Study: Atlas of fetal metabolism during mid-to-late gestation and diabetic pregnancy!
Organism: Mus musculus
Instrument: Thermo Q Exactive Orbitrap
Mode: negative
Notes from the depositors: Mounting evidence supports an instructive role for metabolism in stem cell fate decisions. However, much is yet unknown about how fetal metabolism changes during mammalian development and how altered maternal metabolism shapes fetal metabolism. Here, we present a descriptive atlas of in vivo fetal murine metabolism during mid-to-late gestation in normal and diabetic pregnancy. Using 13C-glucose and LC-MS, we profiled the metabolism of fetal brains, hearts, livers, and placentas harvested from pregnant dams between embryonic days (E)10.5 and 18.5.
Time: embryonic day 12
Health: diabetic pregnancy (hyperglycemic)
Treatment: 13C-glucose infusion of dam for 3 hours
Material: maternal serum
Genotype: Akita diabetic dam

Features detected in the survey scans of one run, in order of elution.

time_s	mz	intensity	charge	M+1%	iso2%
217	275.9339	1.8e4	-	-	-
217	230.9847	1.8e4	-	-	-
217	215.0659	1.7e4	-	-	-
217	401.0438	1.6e4	-	-	-
220	402.0115	1.7e5	1	17	-
220	248.1126	7.4e4	1	27	-
220	177.0388	7.4e4	-	-	-
220	212.0366	4.6e4	-	-	-
220	138.9857	1.9e4	-	-	-
220	129.9986	1.7e4	-	-	-
220	256.0926	1.7e4	-	-	-
220	320.8939	1.5e4	-	-	-
224	103.0257	1.7e5	-	-	-
224	407.0131	1.2e5	-	-	-
224	221.0287	1.1e5	-	-	-
224	171.0759	9.0e4	-	-	-
224	409.0094	3.6e4	-	-	-
224	675.2907	3.5e4	1	47	-
224	202.0706	3.3e4	-	-	-
224	411.0396	2.8e4	-	-	-
224	561.0427	2.5e4	-	-	-
224	166.0453	2.1e4	-	-	-
224	130.0645	1.8e4	-	-	-
227	189.0024	5.5e5	1	9	-
227	117.0176	4.9e5	1	7	-
227	356.0275	2.7e5	1	14	-
227	379.0136	1.6e5	-	-	-
227	174.0543	1.6e5	-	-	-
227	161.0074	1.5e5	-	-	-
227	110.9740	1.1e5	-	-	-
227	215.1272	8.7e4	-	-	-
227	276.9302	5.6e4	-	-	-
227	210.9845	4.3e4	-	-	-
227	103.0226	3.7e4	-	-	-
227	254.1327	3.2e4	-	-	-
227	214.9866	2.6e4	-	-	-
227	107.0592	2.4e4	-	-	-
227	370.9533	2.2e4	-	-	-
230	103.0101	2.5e5	-	-	-
230	164.0006	1.2e5	-	-	-
